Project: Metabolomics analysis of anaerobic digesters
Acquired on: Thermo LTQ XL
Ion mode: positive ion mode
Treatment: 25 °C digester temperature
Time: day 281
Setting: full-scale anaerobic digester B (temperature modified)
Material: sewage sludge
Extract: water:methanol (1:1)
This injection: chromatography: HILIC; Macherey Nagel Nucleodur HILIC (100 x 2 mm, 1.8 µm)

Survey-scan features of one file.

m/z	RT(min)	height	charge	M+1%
96.921	0.16	9.5e3	-	-
59.060	0.17	3.5e5	-	-
60.044	0.17	3.3e5	-	-
88.075	0.22	2.7e5	1	2
112.895	0.22	1.7e4	-	-
59.060	0.23	2.8e5	-	-
83.060	0.23	2.4e4	-	-
114.091	0.23	1.0e4	-	-
65.019	0.25	1.0e4	-	-
88.075	0.27	3.2e5	-	-
111.066	0.27	1.8e4	-	-
59.060	0.28	3.8e5	-	-
246.206	0.28	9.7e3	-	-
60.044	0.31	3.7e5	-	-
152.959	0.31	2.8e4	-	-
104.992	0.31	2.4e4	-	-
168.933	0.31	2.2e4	-	-
166.974	0.31	1.9e4	-	-
120.966	0.31	1.5e4	-	-
118.086	0.33	1.4e4	-	-
397.295	0.33	9.4e3	-	-
60.044	0.36	4.1e5	-	-
88.075	0.36	3.0e5	-	-
64.015	0.38	4.4e5	-	-
83.060	0.38	2.0e4	-	-
336.311	0.39	2.5e4	-	-
268.103	0.41	1.6e5	1	7
260.934	0.41	1.5e5	-	-
344.225	0.41	1.2e5	1	14
358.241	0.41	1.9e4	-	-
365.155	0.41	1.1e4	-	-
330.209	0.42	2.6e5	1	11
316.194	0.42	5.9e4	1	15
380.337	0.42	2.3e4	-	-
351.139	0.42	9.5e3	-	-
64.015	0.45	3.1e5	-	-
424.363	0.45	3.5e4	1	19
620.491	0.47	1.2e4	-	-
468.388	0.50	2.4e4	1	31
180.977	0.50	2.3e4	-	-
88.075	0.52	2.5e5	-	-
277.960	0.52	4.0e4	-	-
83.060	0.52	1.9e4	-	-
440.903	0.52	8.9e3	-	-
287.117	0.53	6.6e4	-	-
427.378	0.53	3.2e4	1	31
512.414	0.53	2.7e4	-	-
262.929	0.53	1.8e4	-	-
281.863	0.53	1.3e4	-	-
391.284	0.55	2.5e4	-	-
296.225	0.55	1.2e4	-	-
310.241	0.55	1.1e4	-	-
80.993	0.55	9.5e3	-	-
88.075	0.56	2.2e5	-	-
270.279	0.56	9.7e4	1	11
294.206	0.56	3.1e4	-	-
414.284	0.56	2.1e4	-	-
279.159	0.56	1.7e4	-	-
316.212	0.56	9.9e3	-	-
120.966	0.56	9.0e3	-	-
64.015	0.58	4.6e5	-	-
267.172	0.58	2.4e4	-	-
254.154	0.58	2.4e4	-	-
270.242	0.58	2.4e4	-	-
333.300	0.59	2.5e5	1	17
372.274	0.59	1.1e5	1	22
399.250	0.59	4.7e4	1	25
393.286	0.59	3.2e4	-	-
264.159	0.59	3.0e4	-	-
289.273	0.59	2.2e4	-	-
336.202	0.59	2.1e4	-	-
350.217	0.59	2.1e4	-	-
277.128	0.59	1.9e4	-	-
306.300	0.59	1.8e4	-	-
355.281	0.59	1.6e4	-	-
276.143	0.59	1.6e4	-	-
364.233	0.59	1.6e4	-	-
247.154	0.59	1.4e4	-	-
275.258	0.59	1.4e4	-	-
317.130	0.59	9.7e3	-	-
304.175	0.59	9.7e3	-	-
203.121	0.59	9.2e3	-	-
319.284	0.61	2.1e5	1	13
408.368	0.61	5.5e4	-	-
391.342	0.61	5.2e4	1	23
364.342	0.61	4.6e4	1	19
275.185	0.61	2.3e4	-	-
322.186	0.61	2.3e4	-	-
347.315	0.61	2.0e4	-	-
233.138	0.61	1.8e4	-	-
371.256	0.61	1.7e4	-	-
305.159	0.61	1.7e4	-	-
361.331	0.61	1.7e4	-	-
242.143	0.61	1.7e4	-	-
378.358	0.61	1.4e4	-	-
107.070	0.61	1.3e4	-	-
371.299	0.61	1.3e4	-	-
422.383	0.61	1.3e4	-	-
336.311	0.62	2.3e5	1	11
350.326	0.62	1.5e5	1	15
308.170	0.62	1.2e5	1	10
291.143	0.62	5.4e4	-	-
151.096	0.62	5.0e4	-	-
466.409	0.62	4.0e4	1	28
322.295	0.62	1.7e4	-	-
227.127	0.62	1.3e4	-	-
540.535	0.62	1.2e4	-	-
405.357	0.62	9.8e3	-	-
480.425	0.62	9.0e3	-	-
415.211	0.64	1.6e5	1	21
377.326	0.64	6.3e4	1	29
249.206	0.64	3.3e4	-	-
205.107	0.64	1.3e4	-	-
443.255	0.64	1.0e4	-	-
281.247	0.64	1.0e4	-	-
357.311	0.65	2.3e5	1	21
432.238	0.65	2.0e5	1	30
394.352	0.65	8.6e4	1	19
308.279	0.65	4.6e4	-	-
291.252	0.65	3.6e4	-	-
228.232	0.65	2.4e4	-	-
473.264	0.65	2.1e4	-	-
524.451	0.65	1.8e4	1	47
453.167	0.65	1.6e4	-	-
305.268	0.65	1.4e4	-	-
409.372	0.65	1.4e4	-	-
209.153	0.65	1.3e4	-	-
445.233	0.67	8.3e4	-	-
425.135	0.67	5.6e4	1	21
452.394	0.67	4.5e4	1	29
474.248	0.67	2.8e4	-	-
293.105	0.67	2.3e4	-	-
268.227	0.67	1.9e4	-	-
183.078	0.67	1.8e4	-	-
281.102	0.67	1.8e4	-	-
215.083	0.67	1.5e4	-	-
366.285	0.67	1.5e4	-	-
349.295	0.67	1.4e4	-	-
216.159	0.67	1.4e4	-	-
369.169	0.67	1.4e4	-	-
319.263	0.67	1.3e4	-	-
556.529	0.67	1.3e4	-	-
245.988	0.67	1.2e4	-	-
315.232	0.67	1.1e4	-	-
380.337	0.68	1.3e5	1	17
228.196	0.68	8.3e4	1	10
363.310	0.68	7.5e4	1	18
352.305	0.68	5.5e4	-	-
111.066	0.68	1.8e4	-	-
123.092	0.68	1.6e4	-	-
401.266	0.68	1.4e4	-	-
228.962	0.68	1.3e4	-	-
366.321	0.68	1.2e4	-	-
235.191	0.68	1.1e4	-	-
415.281	0.68	9.0e3	-	-
335.279	0.70	3.6e4	-	-
298.274	0.70	3.5e4	-	-
182.948	0.70	2.0e4	-	-
214.180	0.70	1.8e4	-	-
584.561	0.70	1.5e4	-	-
250.064	0.70	1.4e4	-	-
424.326	0.70	1.2e4	-	-
300.289	0.70	1.0e4	-	-
120.055	0.70	1.0e4	-	-
286.274	0.70	1.0e4	-	-
243.170	0.71	6.1e4	-	-
287.058	0.71	4.6e4	-	-
510.435	0.71	4.0e4	1	33
237.102	0.71	3.4e4	-	-
317.247	0.71	2.6e4	-	-
221.175	0.71	1.7e4	-	-
568.477	0.71	1.6e4	-	-
482.368	0.71	1.5e4	-	-
225.149	0.71	1.2e4	-	-
459.350	0.71	1.1e4	-	-
211.133	0.71	1.1e4	-	-
435.367	0.71	1.0e4	-	-
288.117	0.71	9.6e3	-	-
207.159	0.73	1.1e5	1	9
244.227	0.73	6.2e4	1	15
438.378	0.73	5.4e4	1	28
224.185	0.73	2.7e4	-	-
279.216	0.73	1.9e4	-	-
424.363	0.74	2.3e5	1	16
490.352	0.74	6.4e4	1	25
536.284	0.74	2.9e4	-	-
249.170	0.74	1.9e4	-	-
191.127	0.74	1.8e4	-	-
295.121	0.74	1.7e4	-	-
266.196	0.74	1.4e4	-	-
714.536	0.74	1.2e4	-	-
410.347	0.74	1.1e4	-	-
208.154	0.74	1.0e4	-	-
286.237	0.76	9.1e4	1	17
396.332	0.76	7.8e4	1	20
250.112	0.76	3.4e4	-	-
324.238	0.76	3.3e4	-	-
231.159	0.76	3.0e4	-	-
540.410	0.76	1.8e4	-	-
445.293	0.76	1.7e4	-	-
407.337	0.76	1.6e4	-	-
227.164	0.76	1.5e4	-	-
656.494	0.76	1.5e4	-	-
288.253	0.78	4.1e5	1	11
60.044	0.78	3.5e5	-	-
382.280	0.78	4.3e4	-	-
498.363	0.78	3.2e4	-	-
554.462	0.78	2.9e4	-	-
440.321	0.78	2.5e4	-	-
612.504	0.78	1.4e4	-	-
149.022	0.78	1.0e4	-	-
199.180	0.78	1.0e4	-	-
333.242	0.78	9.6e3	-	-
144.982	0.79	9.3e4	-	-
482.404	0.79	8.5e4	1	24
273.167	0.79	5.8e4	-	-
496.420	0.79	4.5e4	1	24
146.980	0.79	4.5e4	-	-
440.323	0.79	3.1e4	-	-
296.258	0.79	2.0e4	-	-
142.016	0.79	1.7e4	-	-
379.306	0.79	1.3e4	-	-
159.043	0.79	1.2e4	-	-
297.242	0.81	2.7e5	-	-
309.227	0.81	2.6e5	-	-
295.227	0.81	2.5e5	-	-
193.143	0.81	2.1e5	-	-
512.415	0.81	1.9e5	-	-
311.222	0.81	1.8e5	-	-
442.337	0.81	1.8e5	-	-
500.379	0.81	1.6e5	1	26
468.389	0.81	1.5e5	-	-
299.258	0.81	1.5e5	-	-
384.296	0.81	1.4e5	-	-
269.211	0.81	1.3e5	-	-
526.430	0.81	1.1e5	-	-
293.211	0.81	1.1e5	-	-
558.420	0.81	1.0e5	-	-
325.237	0.81	9.4e4	-	-
546.399	0.81	8.8e4	-	-
367.269	0.81	8.4e4	-	-
440.358	0.81	6.4e4	-	-
607.457	0.81	6.2e4	-	-
279.232	0.81	4.8e4	-	-
590.425	0.81	4.0e4	-	-
540.446	0.81	3.7e4	-	-
321.242	0.81	3.3e4	-	-
331.209	0.81	3.0e4	-	-
598.488	0.81	2.7e4	-	-
556.405	0.81	1.6e4	-	-
268.097	0.81	1.6e4	-	-
628.465	0.81	1.6e4	-	-
672.489	0.81	1.4e4	-	-
335.258	0.81	1.4e4	-	-
267.159	0.81	1.3e4	-	-
577.429	0.81	1.3e4	-	-
115.075	0.81	1.1e4	-	-
286.121	0.81	9.6e3	-	-
600.467	0.82	1.4e5	-	-
556.441	0.82	1.2e5	-	-
324.070	0.82	1.1e5	-	-
295.211	0.82	9.6e4	-	-
616.463	0.82	9.2e4	1	33
284.222	0.82	8.1e4	-	-
732.548	0.82	7.4e4	-	-
674.505	0.82	6.5e4	-	-
356.264	0.82	4.7e4	-	-
491.373	0.82	4.5e4	-	-
284.170	0.82	3.8e4	-	-
114.091	0.82	3.8e4	-	-
776.575	0.82	3.3e4	-	-
790.590	0.82	3.2e4	-	-
458.332	0.82	2.9e4	-	-
315.253	0.82	2.9e4	-	-
267.196	0.82	2.6e4	-	-
516.372	0.82	2.4e4	-	-
118.086	0.82	2.3e4	-	-
614.446	0.82	2.3e4	-	-
308.096	0.82	2.0e4	-	-
391.284	0.82	1.5e4	-	-
194.612	0.82	1.3e4	-	-
289.162	0.83	3.6e4	-	-
336.202	0.83	3.3e4	-	-
319.227	0.83	3.2e4	-	-
488.342	0.83	3.1e4	-	-
244.191	0.83	2.7e4	-	-
245.136	0.83	2.4e4	-	-
302.269	0.83	2.3e4	-	-
301.216	0.83	1.3e4	-	-
66.149	0.83	1.3e4	-	-
441.329	0.83	1.0e4	-	-
123.091	0.85	7.7e4	-	-
256.263	0.85	7.1e4	-	-
330.311	0.85	6.6e4	-	-
316.285	0.85	3.9e4	1	35
460.276	0.85	2.5e4	-	-
165.109	0.85	2.2e4	-	-
416.249	0.85	2.2e4	-	-
558.437	0.85	1.8e4	-	-
140.001	0.85	1.5e4	-	-
406.202	0.86	2.4e5	1	22
326.378	0.86	5.2e4	1	36
328.233	0.86	1.3e4	-	-
304.299	0.88	2.7e5	1	15
270.315	0.88	5.7e4	1	16
246.206	0.88	1.7e4	-	-
209.138	0.88	1.6e4	-	-
372.259	0.88	1.0e4	-	-
242.284	0.89	2.3e5	1	15
123.091	0.89	1.0e5	-	-
101.071	0.89	4.8e4	-	-
358.368	0.89	1.9e4	-	-
259.201	0.89	1.8e4	-	-
124.086	0.89	1.7e4	-	-
165.109	0.91	1.7e4	-	-
356.352	0.92	1.6e4	-	-
245.186	0.94	1.3e4	-	-
334.295	0.94	1.2e4	-	-
286.310	0.94	1.1e4	-	-
227.175	0.95	3.0e4	-	-
60.063	0.95	1.5e4	-	-
328.321	0.95	1.4e4	-	-
380.337	0.95	1.0e4	-	-
330.336	0.97	2.1e4	-	-
81.044	0.97	9.2e3	-	-
287.116	0.98	2.5e4	-	-
144.047	0.98	1.8e4	-	-
81.033	1.03	1.0e4	-	-
71.037	1.03	9.0e3	-	-
83.060	1.05	4.6e4	-	-
387.180	1.06	1.0e4	-	-
717.061	1.09	9.1e4	-	-
194.069	1.09	1.1e4	-	-
289.041	1.11	1.6e4	-	-
230.046	1.11	1.6e4	-	-
234.041	1.11	1.0e4	-	-
196.067	1.11	9.0e3	-	-
328.196	1.14	9.6e3	-	-
710.070	1.14	8.9e3	-	-
338.050	1.15	7.1e4	-	-
287.044	1.15	4.1e4	-	-
232.043	1.15	1.9e4	-	-
267.180	1.15	1.7e4	-	-
122.096	1.15	1.4e4	-	-
283.049	1.17	3.7e4	-	-
243.097	1.17	2.3e4	-	-
711.070	1.18	2.0e5	-	-
336.053	1.18	3.6e4	-	-
546.399	1.18	1.9e4	-	-
311.206	1.20	1.0e4	-	-
556.440	1.21	1.1e4	-	-
285.047	1.23	6.0e4	-	-
81.987	1.23	1.4e4	-	-
151.096	1.24	1.4e5	1	6
709.073	1.24	9.4e4	-	-
168.122	1.24	6.2e4	-	-
340.047	1.24	5.7e4	-	-
217.104	1.24	4.8e4	-	-
502.373	1.24	3.8e4	-	-
342.044	1.24	3.1e4	-	-
721.055	1.24	1.4e4	-	-
712.066	1.24	1.2e4	-	-
164.110	1.26	2.0e5	1	4
719.058	1.26	4.8e4	-	-
175.096	1.26	3.9e4	-	-
173.078	1.26	1.3e4	-	-
394.352	1.27	1.5e4	-	-
256.263	1.27	1.2e4	-	-
269.211	1.27	1.1e4	-	-
526.430	1.27	1.0e4	-	-
713.067	1.29	2.4e5	-	-
715.064	1.29	1.8e5	-	-
127.050	1.29	2.8e4	-	-
89.059	1.29	2.4e4	-	-
438.378	1.29	1.8e4	1	40
229.082	1.29	1.5e4	-	-
452.394	1.29	1.2e4	-	-
81.033	1.29	1.2e4	-	-
297.242	1.29	9.1e3	-	-
117.054	1.30	1.3e4	-	-
70.065	1.32	1.7e4	-	-
372.223	1.32	1.0e4	-	-
400.290	1.32	8.9e3	-	-
177.043	1.33	1.5e5	-	-
179.040	1.33	1.4e5	-	-
196.126	1.33	2.8e4	1	16
590.425	1.33	9.0e3	-	-
59.060	1.35	3.9e5	-	-
79.989	1.35	2.6e5	-	-
458.347	1.35	3.5e4	-	-
181.037	1.35	3.4e4	-	-
712.067	1.35	1.0e4	-	-
60.044	1.36	1.9e5	-	-
133.085	1.39	1.8e4	-	-
716.060	1.39	1.2e4	-	-
127.050	1.39	1.1e4	-	-
144.981	1.41	3.4e4	-	-
113.034	1.41	1.8e4	-	-
714.063	1.41	1.5e4	-	-
212.149	1.44	9.0e4	-	-
